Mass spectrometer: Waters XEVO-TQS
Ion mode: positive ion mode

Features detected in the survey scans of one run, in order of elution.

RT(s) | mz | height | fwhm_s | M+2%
661 | 117.333 | 2.0e6 | 24 | -
662 | 553.528 | 3.5e6 | 38 | -
662 | 117.013 | 2.9e6 | 12 | -
662 | 293.155 | 2.4e6 | 12 | -
662 | 534.263 | 2.2e6 | 8 | -
662 | 279.522 | 2.2e6 | 6 | -
662 | 109.077 | 2.2e6 | 19 | -
662 | 133.207 | 2.1e6 | 7 | -
663 | 97.108 | 3.9e6 | 18 | -
663 | 137.111 | 3.8e6 | 10 | -
663 | 125.846 | 3.5e6 | 16 | -
663 | 539.831 | 3.0e6 | 20 | -
663 | 136.535 | 2.6e6 | 12 | -
663 | 83.987 | 2.5e6 | 17 | -
663 | 164.633 | 2.1e6 | 9 | -
665 | 167.001 | 1.0e7 | 21 | -
665 | 166.617 | 8.0e6 | 20 | -
665 | 167.385 | 6.6e6 | 22 | -
665 | 126.166 | 4.0e6 | 16 | -
665 | 125.910 | 3.9e6 | 17 | -
665 | 164.697 | 3.3e6 | 48 | -
665 | 139.927 | 3.3e6 | 6 | -
665 | 126.294 | 2.6e6 | 14 | -
665 | 67.921 | 2.3e6 | 12 | -
665 | 323.750 | 2.3e6 | 6 | -
665 | 112.021 | 2.2e6 | 35 | -
665 | 164.569 | 2.1e6 | 6 | -
666 | 167.321 | 7.7e6 | 23 | -
666 | 60.241 | 3.1e6 | 21 | -
666 | 194.076 | 2.9e6 | 11 | -
667 | 166.681 | 8.3e6 | 24 | -
667 | 125.974 | 4.1e6 | 27 | -
667 | 126.102 | 3.3e6 | 25 | -
667 | 225.886 | 3.1e6 | 16 | -
667 | 279.906 | 3.0e6 | 22 | -
667 | 68.177 | 3.0e6 | 12 | -
667 | 166.489 | 2.8e6 | 21 | -
667 | 553.464 | 2.8e6 | 10 | -
667 | 116.693 | 2.7e6 | 18 | -
667 | 426.734 | 2.6e6 | 19 | -
667 | 82.643 | 2.5e6 | 11 | -
667 | 137.047 | 2.5e6 | 9 | -
667 | 531.895 | 2.4e6 | 26 | -
667 | 132.631 | 2.3e6 | 4 | -
667 | 218.846 | 2.3e6 | 7 | -
667 | 55.568 | 2.3e6 | 24 | -
667 | 67.985 | 2.2e6 | 19 | -
667 | 133.143 | 2.2e6 | 16 | -
667 | 67.601 | 2.1e6 | 23 | -
667 | 116.757 | 2.1e6 | 14 | -
668 | 167.065 | 1.0e7 | 22 | -
668 | 167.257 | 1.0e7 | 22 | -
668 | 167.193 | 9.6e6 | 24 | -
668 | 166.937 | 9.5e6 | 22 | -
668 | 96.980 | 4.4e6 | 34 | -
668 | 226.270 | 3.9e6 | 22 | -
668 | 96.596 | 3.1e6 | 24 | -
668 | 226.334 | 3.1e6 | 14 | -
668 | 194.140 | 2.5e6 | 18 | -
668 | 553.144 | 2.5e6 | 12 | -
668 | 181.082 | 2.4e6 | 50 | -
668 | 137.175 | 2.2e6 | 8 | -
668 | 219.038 | 2.1e6 | 11 | -
668 | 193.948 | 2.1e6 | 6 | -
668 | 140.183 | 2.1e6 | 13 | -
668 | 280.098 | 2.1e6 | 16 | -
669 | 126.038 | 4.1e6 | 23 | -
669 | 100.116 | 3.5e6 | 13 | -
669 | 133.207 | 2.8e6 | 22 | -
669 | 219.166 | 2.2e6 | 19 | -
669 | 563.577 | 2.1e6 | 7 | -
669 | 531.831 | 2.0e6 | 6 | -
669 | 368.233 | 2.0e6 | 10 | -
670 | 166.873 | 8.9e6 | 23 | -
670 | 166.553 | 6.3e6 | 27 | -
670 | 226.142 | 3.8e6 | 21 | -
670 | 564.025 | 3.5e6 | 13 | -
670 | 226.206 | 3.5e6 | 20 | -
670 | 564.153 | 3.3e6 | 14 | -
670 | 564.217 | 3.1e6 | 14 | -
670 | 564.089 | 3.1e6 | 12 | -
670 | 225.694 | 2.7e6 | 19 | -
670 | 164.825 | 2.2e6 | 26 | -
670 | 563.769 | 2.2e6 | 17 | -
670 | 164.761 | 2.0e6 | 12 | -
671 | 167.129 | 1.0e7 | 22 | -
671 | 226.014 | 4.3e6 | 20 | -
671 | 126.230 | 4.2e6 | 16 | -
671 | 99.796 | 3.0e6 | 11 | -
671 | 117.077 | 2.7e6 | 18 | -
671 | 554.872 | 2.5e6 | 8 | -
671 | 82.579 | 2.3e6 | 17 | -
672 | 226.078 | 3.9e6 | 18 | -
672 | 531.639 | 3.4e6 | 30 | -
672 | 55.696 | 3.3e6 | 110 | -
672 | 125.654 | 3.0e6 | 16 | -
672 | 125.782 | 3.0e6 | 23 | -
672 | 152.472 | 3.0e6 | 29 | -
672 | 133.015 | 2.9e6 | 6 | -
672 | 136.983 | 2.7e6 | 39 | -
672 | 180.698 | 2.4e6 | 12 | -
672 | 126.358 | 2.4e6 | 10 | -
672 | 280.034 | 2.3e6 | 36 | -
672 | 132.567 | 2.2e6 | 6 | -
672 | 279.970 | 2.2e6 | 10 | -
672 | 123.030 | 2.1e6 | 9 | -
673 | 166.809 | 9.0e6 | 25 | -
673 | 97.172 | 4.9e6 | 151 | -
673 | 225.758 | 4.1e6 | 23 | -
673 | 539.703 | 2.4e6 | 24 | -
673 | 496.116 | 2.4e6 | 9 | -
673 | 167.513 | 2.3e6 | 14 | -
673 | 88.915 | 2.1e6 | 6 | -
673 | 368.041 | 1.9e6 | 10 | -
674 | 531.703 | 3.7e6 | 19 | -
674 | 225.950 | 3.7e6 | 22 | -
674 | 540.023 | 3.6e6 | 25 | -
674 | 68.049 | 2.9e6 | 19 | -
674 | 125.718 | 2.8e6 | 22 | -
674 | 564.281 | 2.6e6 | 8 | -
674 | 67.793 | 2.5e6 | 24 | -
674 | 83.283 | 2.5e6 | 16 | -
674 | 193.820 | 2.5e6 | 10 | -
674 | 143.063 | 2.5e6 | 10 | -
674 | 140.055 | 2.3e6 | 22 | -
675 | 67.665 | 2.9e6 | 19 | -
675 | 225.822 | 2.8e6 | 21 | -
675 | 57.553 | 2.6e6 | 22 | -
675 | 112.149 | 2.5e6 | 7 | -
675 | 177.114 | 2.3e6 | 10 | -
675 | 67.537 | 2.2e6 | 8 | -
676 | 96.788 | 4.5e6 | 23 | -
676 | 563.257 | 3.2e6 | 42 | -
676 | 83.923 | 3.2e6 | 6 | -
676 | 67.857 | 2.7e6 | 27 | -
676 | 324.902 | 2.2e6 | 9 | -
677 | 165.017 | 3.0e6 | 26 | -
677 | 84.051 | 2.2e6 | 7 | -
677 | 534.135 | 2.1e6 | 8 | -
678 | 553.464 | 3.4e6 | 8 | -
678 | 96.660 | 3.3e6 | 96 | -
678 | 94.996 | 2.6e6 | 14 | -
679 | 100.116 | 2.6e6 | 8 | -
679 | 553.144 | 2.4e6 | 11 | -
679 | 146.968 | 2.4e6 | 9 | -
679 | 279.842 | 2.2e6 | 10 | -
679 | 183.067 | 2.1e6 | 13 | -
679 | 177.178 | 2.0e6 | 7 | -
679 | 83.219 | 2.0e6 | 12 | -
680 | 490.227 | 5.8e6 | 11 | -
680 | 490.035 | 5.3e6 | 20 | -
680 | 133.271 | 3.3e6 | 11 | -
680 | 67.921 | 3.1e6 | 5 | -
680 | 279.458 | 3.0e6 | 76 | -
680 | 563.705 | 2.9e6 | 16 | -
680 | 490.611 | 2.9e6 | 9 | -
680 | 540.087 | 2.8e6 | 36 | -
680 | 117.141 | 2.6e6 | 12 | -
680 | 139.479 | 2.6e6 | 9 | -
680 | 58.321 | 2.3e6 | 36 | -
680 | 193.755 | 2.2e6 | 7 | -
680 | 472.818 | 2.2e6 | 12 | -
680 | 84.115 | 2.1e6 | 9 | -
680 | 554.616 | 2.0e6 | 9 | -
681 | 490.355 | 4.9e6 | 12 | -
681 | 116.885 | 2.7e6 | 11 | -
681 | 473.138 | 2.4e6 | 7 | -
681 | 280.226 | 2.3e6 | 12 | -
681 | 179.034 | 2.1e6 | 5 | -
681 | 554.360 | 2.0e6 | 22 | -
681 | 88.787 | 2.0e6 | 6 | -
681 | 116.757 | 1.9e6 | 8 | -
682 | 489.971 | 5.7e6 | 13 | -
682 | 490.163 | 5.3e6 | 13 | -
682 | 489.907 | 4.8e6 | 16 | -
682 | 472.946 | 3.8e6 | 9 | -
682 | 473.010 | 3.3e6 | 8 | -
682 | 528.630 | 3.0e6 | 13 | -
682 | 539.639 | 2.8e6 | 28 | -
682 | 540.599 | 2.7e6 | 6 | -
682 | 99.860 | 2.6e6 | 35 | -
682 | 96.532 | 2.3e6 | 17 | -
683 | 489.715 | 5.7e6 | 9 | -
683 | 528.374 | 4.9e6 | 44 | -
683 | 489.843 | 4.9e6 | 16 | -
683 | 490.099 | 4.9e6 | 12 | -
683 | 473.074 | 4.9e6 | 9 | -
683 | 490.419 | 3.7e6 | 19 | -
683 | 489.651 | 3.1e6 | 17 | -
683 | 496.116 | 2.5e6 | 9 | -
683 | 531.831 | 2.4e6 | 16 | -
683 | 56.273 | 2.3e6 | 9 | -
684 | 489.779 | 4.4e6 | 18 | -
684 | 490.291 | 4.1e6 | 20 | -
684 | 527.670 | 3.7e6 | 38 | -
684 | 146.712 | 3.3e6 | 6 | -
684 | 83.155 | 2.9e6 | 47 | -
684 | 279.970 | 2.2e6 | 11 | -
684 | 139.543 | 2.1e6 | 7 | -
684 | 563.961 | 2.0e6 | 11 | -
685 | 540.663 | 3.4e6 | 33 | -
685 | 531.959 | 2.9e6 | 12 | -
685 | 280.162 | 2.6e6 | 25 | -
685 | 122.902 | 2.5e6 | 5 | -
685 | 489.587 | 2.5e6 | 10 | -
686 | 490.483 | 3.6e6 | 13 | -
686 | 473.202 | 2.8e6 | 10 | -
686 | 109.205 | 2.7e6 | 9 | -
686 | 117.397 | 2.7e6 | 21 | -
686 | 148.760 | 2.4e6 | 6 | -
686 | 563.577 | 2.3e6 | 9 | -
686 | 842.319 | 2.0e6 | 10 | -
687 | 82.899 | 3.7e6 | 16 | -
687 | 540.855 | 2.8e6 | 17 | -
687 | 132.631 | 2.4e6 | 17 | -
687 | 96.148 | 2.1e6 | 8 | -
687 | 164.889 | 2.0e6 | 10 | -
688 | 60.113 | 2.8e6 | 23 | -
688 | 97.300 | 2.8e6 | 22 | -
688 | 495.924 | 2.6e6 | 9 | -
688 | 100.244 | 2.6e6 | 27 | -
688 | 176.986 | 2.3e6 | 12 | -
688 | 82.771 | 2.2e6 | 14 | -
688 | 125.398 | 2.1e6 | 8 | -
689 | 267.553 | 4.4e6 | 27 | -
689 | 137.239 | 4.1e6 | 28 | -
689 | 563.321 | 3.8e6 | 9 | -
689 | 82.835 | 3.1e6 | 14 | -
689 | 496.500 | 3.0e6 | 10 | -
689 | 323.686 | 2.9e6 | 9 | -
689 | 117.013 | 2.4e6 | 12 | -
689 | 528.502 | 2.4e6 | 13 | -
689 | 528.566 | 2.3e6 | 8 | -
689 | 496.180 | 2.2e6 | 15 | -
689 | 554.744 | 2.2e6 | 14 | -
689 | 84.051 | 2.0e6 | 16 | -
690 | 136.471 | 3.3e6 | 18 | -
691 | 527.798 | 5.3e6 | 21 | -
691 | 267.617 | 5.1e6 | 23 | -
691 | 97.044 | 4.8e6 | 14 | -
691 | 136.855 | 3.6e6 | 42 | -
691 | 147.096 | 2.2e6 | 14 | -
691 | 123.222 | 2.0e6 | 6 | -
692 | 136.407 | 6.8e6 | 24 | -
692 | 267.809 | 5.2e6 | 26 | -
692 | 267.873 | 5.2e6 | 28 | -
692 | 268.257 | 4.4e6 | 26 | -
692 | 56.080 | 4.1e6 | 112 | -
692 | 577.786 | 3.4e6 | 11 | -
692 | 531.767 | 3.1e6 | 19 | -
692 | 496.244 | 2.8e6 | 25 | -
692 | 498.356 | 2.7e6 | 6 | -
692 | 70.162 | 2.7e6 | 4 | -
692 | 374.122 | 2.5e6 | 11 | -
692 | 280.226 | 2.5e6 | 4 | -
693 | 181.211 | 8.0e6 | 22 | -
693 | 268.065 | 6.0e6 | 20 | -
693 | 268.193 | 5.3e6 | 29 | -
693 | 268.001 | 5.0e6 | 30 | -
693 | 267.489 | 4.0e6 | 23 | -
693 | 136.727 | 3.7e6 | 23 | -
693 | 70.034 | 2.7e6 | 12 | -
693 | 146.648 | 2.2e6 | 17 | -
693 | 151.832 | 2.0e6 | 10 | -
694 | 181.082 | 8.7e6 | 20 | -
694 | 181.403 | 4.4e6 | 22 | -
694 | 181.467 | 3.7e6 | 17 | -
694 | 132.823 | 3.5e6 | 35 | -
694 | 240.223 | 3.4e6 | 20 | -
694 | 240.351 | 3.3e6 | 24 | -
694 | 108.821 | 3.2e6 | 5 | -
694 | 96.596 | 2.6e6 | 14 | -
694 | 146.904 | 2.5e6 | 11 | -
694 | 99.988 | 2.5e6 | 11 | -
694 | 69.650 | 2.1e6 | 9 | -
695 | 136.983 | 4.8e6 | 20 | -
695 | 240.031 | 4.6e6 | 18 | -
695 | 96.852 | 4.3e6 | 153 | -
695 | 239.711 | 4.2e6 | 21 | -
695 | 137.047 | 4.0e6 | 35 | -
695 | 136.663 | 3.9e6 | 17 | -
695 | 135.383 | 3.8e6 | 19 | -
695 | 554.488 | 3.4e6 | 12 | -
695 | 96.020 | 3.4e6 | 12 | -
695 | 140.183 | 3.3e6 | 27 | -
695 | 67.857 | 3.3e6 | 14 | -
695 | 69.714 | 3.3e6 | 31 | -
695 | 239.775 | 3.2e6 | 23 | -
695 | 99.924 | 3.1e6 | 9 | -
695 | 67.921 | 2.9e6 | 13 | -
695 | 532.087 | 2.7e6 | 26 | -
695 | 116.949 | 2.5e6 | 18 | -
695 | 563.641 | 2.0e6 | 9 | -
696 | 180.634 | 6.2e6 | 24 | -
696 | 181.339 | 5.0e6 | 24 | -
696 | 239.647 | 3.2e6 | 15 | -
696 | 240.095 | 3.0e6 | 25 | -
696 | 540.855 | 3.0e6 | 7 | -
696 | 132.695 | 2.7e6 | 30 | -
696 | 59.665 | 2.7e6 | 11 | -
696 | 268.385 | 2.5e6 | 13 | -
696 | 99.732 | 2.3e6 | 20 | -
696 | 279.714 | 2.1e6 | 10 | -
696 | 164.761 | 2.1e6 | 18 | -
697 | 267.937 | 7.3e6 | 22 | -
697 | 268.129 | 5.6e6 | 25 | -
697 | 539.767 | 4.4e6 | 18 | -
697 | 137.175 | 3.6e6 | 25 | -
697 | 136.599 | 3.2e6 | 29 | -
697 | 797.900 | 3.0e6 | 16 | -
697 | 89.043 | 2.8e6 | 24 | -
697 | 531.895 | 2.8e6 | 14 | -
697 | 108.885 | 2.6e6 | 19 | -
697 | 82.835 | 2.6e6 | 5 | -
698 | 267.745 | 6.5e6 | 20 | -
698 | 180.570 | 4.5e6 | 32 | -
698 | 240.159 | 3.8e6 | 20 | -
698 | 140.311 | 3.7e6 | 10 | -
698 | 96.084 | 3.3e6 | 5 | -
698 | 97.300 | 2.8e6 | 8 | -
698 | 147.032 | 2.7e6 | 18 | -
698 | 177.114 | 2.5e6 | 8 | -
698 | 88.787 | 2.3e6 | 8 | -
699 | 267.681 | 5.2e6 | 23 | -
699 | 239.903 | 4.5e6 | 14 | -
699 | 239.839 | 3.7e6 | 17 | -
699 | 59.729 | 3.5e6 | 50 | -
699 | 279.522 | 3.4e6 | 18 | -
699 | 181.531 | 3.3e6 | 13 | -
699 | 109.013 | 3.2e6 | 70 | -
699 | 240.287 | 3.0e6 | 23 | -
699 | 140.247 | 2.9e6 | 18 | -
699 | 132.503 | 2.8e6 | 12 | -
699 | 239.583 | 2.6e6 | 11 | -
699 | 119.318 | 2.4e6 | 13 | -
699 | 68.049 | 2.2e6 | 14 | -
700 | 180.698 | 5.8e6 | 27 | -
700 | 55.696 | 3.5e6 | 19 | -
700 | 540.791 | 3.3e6 | 27 | -
700 | 427.566 | 3.1e6 | 34 | -
700 | 798.092 | 2.5e6 | 10 | -
700 | 554.360 | 2.5e6 | 7 | -
700 | 108.693 | 2.3e6 | 18 | -
701 | 180.954 | 8.5e6 | 24 | -
701 | 180.826 | 8.0e6 | 22 | -
701 | 180.890 | 7.3e6 | 23 | -
701 | 136.791 | 4.0e6 | 38 | -
701 | 182.427 | 4.0e6 | 60 | -
701 | 136.535 | 3.2e6 | 22 | -
701 | 139.543 | 3.1e6 | 9 | -
701 | 132.759 | 3.1e6 | 47 | -
701 | 554.552 | 2.7e6 | 10 | -
701 | 176.986 | 2.6e6 | 8 | -
701 | 531.447 | 2.0e6 | 9 | -
702 | 181.275 | 8.2e6 | 20 | -
702 | 180.762 | 7.5e6 | 21 | -
702 | 139.863 | 5.0e6 | 26 | -
702 | 239.967 | 4.0e6 | 25 | -
702 | 324.518 | 3.1e6 | 52 | -
702 | 60.177 | 2.7e6 | 48 | -
702 | 279.586 | 2.3e6 | 26 | -
702 | 80.658 | 2.1e6 | 10 | -
703 | 181.018 | 8.9e6 | 23 | -
703 | 181.146 | 7.1e6 | 23 | -
703 | 554.744 | 3.0e6 | 5 | -
703 | 108.821 | 3.0e6 | 8 | -
703 | 116.693 | 2.2e6 | 7 | -
704 | 268.321 | 4.1e6 | 23 | -
704 | 83.027 | 3.7e6 | 32 | -
704 | 495.732 | 2.8e6 | 7 | -
704 | 325.030 | 2.7e6 | 6 | -
704 | 122.902 | 2.5e6 | 9 | -
704 | 177.178 | 2.1e6 | 10 | -
705 | 116.821 | 3.5e6 | 21 | -
705 | 540.919 | 3.1e6 | 10 | -
705 | 146.776 | 2.8e6 | 22 | -
705 | 578.042 | 2.8e6 | 4 | -
705 | 842.191 | 2.1e6 | 11 | -
706 | 137.111 | 3.9e6 | 34 | -
706 | 58.257 | 2.9e6 | 8 | -
706 | 279.906 | 2.5e6 | 6 | -
706 | 70.162 | 2.5e6 | 11 | -
707 | 136.919 | 4.8e6 | 33 | -
707 | 495.988 | 3.9e6 | 15 | -
707 | 531.831 | 3.5e6 | 10 | -
707 | 116.949 | 3.3e6 | 14 | -
707 | 528.438 | 3.1e6 | 40 | -
707 | 117.077 | 2.8e6 | 13 | -
707 | 798.028 | 2.7e6 | 20 | -
707 | 532.279 | 2.3e6 | 6 | -
707 | 164.825 | 2.2e6 | 10 | -
707 | 279.778 | 2.2e6 | 15 | -
707 | 209.245 | 2.1e6 | 7 | -
708 | 117.013 | 3.4e6 | 15 | -
708 | 108.949 | 3.1e6 | 31 | -
708 | 279.970 | 2.8e6 | 8 | -
708 | 554.616 | 2.6e6 | 8 | -
708 | 139.479 | 2.4e6 | 15 | -
708 | 496.436 | 2.2e6 | 8 | -
708 | 607.805 | 2.2e6 | 12 | -
